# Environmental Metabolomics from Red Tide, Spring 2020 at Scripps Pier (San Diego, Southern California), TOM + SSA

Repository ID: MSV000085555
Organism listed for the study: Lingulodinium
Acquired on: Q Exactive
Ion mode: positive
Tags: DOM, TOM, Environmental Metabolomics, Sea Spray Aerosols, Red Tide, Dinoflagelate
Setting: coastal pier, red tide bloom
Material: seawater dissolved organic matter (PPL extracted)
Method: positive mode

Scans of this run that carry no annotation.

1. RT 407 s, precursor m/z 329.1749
No.,mz,rel. int.
1,81.0705,24
2,93.0704,29
3,105.0704,24
4,107.0859,23
5,121.0651,22
6,145.1013,33
7,163.0754,33
8,163.1119,25
9,191.0704,48
10,269.1538,48
11,283.1691,22
12,287.1640,40
13,311.1645,43
14,329.1753,100

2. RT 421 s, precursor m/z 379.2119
No.,mz,rel. int.
1,86.0970,57
2,95.0496,52
3,115.0757,67
4,121.0650,67
5,130.0864,54
6,135.0806,59
7,143.0706,68
8,163.1117,67
9,195.1019,63
10,269.1540,55
11,283.1698,55
12,301.1801,100
13,311.1640,57
14,329.1753,98

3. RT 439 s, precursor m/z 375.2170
No.,mz,rel. int.
1,79.0549,60
2,81.0705,58
3,91.0548,55
4,93.0705,57
5,105.0703,58
6,107.0496,52
7,109.0652,48
8,117.0702,46
9,119.0858,49
10,131.0857,48
11,157.1012,58
12,269.1536,64
13,311.1649,87
14,375.2176,100

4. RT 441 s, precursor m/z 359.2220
No.,mz,rel. int.
1,79.0549,79
2,81.0706,85
3,91.0548,96
4,93.0705,90
5,95.0861,76
6,105.0703,83
7,109.0652,74
8,117.0702,77
9,119.0858,93
10,131.0857,100
11,143.0856,66
12,145.1012,84
13,173.0964,73
14,256.2272,84

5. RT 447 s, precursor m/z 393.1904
No.,mz,rel. int.
1,91.0548,29
2,93.0704,31
3,105.0703,30
4,115.0757,60
5,143.0710,61
6,179.0339,73
7,259.0963,54
8,269.1549,30
9,311.1638,36
10,315.1588,44
11,329.1747,40
12,343.1553,33
13,347.1854,40
14,393.1903,100

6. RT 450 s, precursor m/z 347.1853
No.,mz,rel. int.
1,81.0705,32
2,91.0547,30
3,93.0704,46
4,105.0702,34
5,119.0858,31
6,121.0649,28
7,131.0857,34
8,133.1013,30
9,145.1012,37
10,156.1021,50
11,157.1013,34
12,329.1758,41
13,329.2115,28
14,347.1862,100

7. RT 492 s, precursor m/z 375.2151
No.,mz,rel. int.
1,83.0497,10
2,91.0547,10
3,93.0703,10
4,105.0703,9
5,117.0701,9
6,119.0859,9
7,131.0856,9
8,157.1011,11
9,173.0961,10
10,257.9500,11
11,269.1534,12
12,311.1644,13
13,343.1538,11
14,375.2148,100

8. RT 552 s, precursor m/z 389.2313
No.,mz,rel. int.
1,79.0548,7
2,81.0705,7
3,91.0548,9
4,93.0704,8
5,105.0703,9
6,119.0857,7
7,131.0857,8
8,135.0806,7
9,149.0961,10
10,173.0961,8
11,255.1381,7
12,283.1330,13
13,297.1485,8
14,389.2323,100

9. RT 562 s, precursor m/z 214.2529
No.,mz,rel. int.
1,102.0012,100
2,214.2528,76

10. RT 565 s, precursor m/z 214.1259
No.,mz,rel. int.
1,102.0012,100
2,214.1260,47

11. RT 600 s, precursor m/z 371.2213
No.,mz,rel. int.
1,79.0548,30
2,81.0704,32
3,86.0970,27
4,91.0548,34
5,93.0704,35
6,95.0860,29
7,105.0702,41
8,107.0859,26
9,109.0651,27
10,117.0700,30
11,119.0858,29
12,131.0856,34
13,143.0856,26
14,371.2264,100

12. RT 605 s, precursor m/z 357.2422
No.,mz,rel. int.
1,79.0548,69
2,81.0704,69
3,91.0547,100
4,93.0704,85
5,95.0860,66
6,105.0703,88
7,117.0701,78
8,119.0858,75
9,129.0696,69
10,130.0500,86
11,131.0856,86
12,143.0857,72
13,145.1012,65
14,169.1011,69

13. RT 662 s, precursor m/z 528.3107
No.,mz,rel. int.
1,79.0550,17
2,81.0705,18
3,91.0547,24
4,93.0706,23
5,95.0860,24
6,105.0703,21
7,107.0860,18
8,113.0600,22
9,117.0705,17
10,119.0860,18
11,131.0858,21
12,169.1010,16
13,206.0964,16
14,528.3107,100
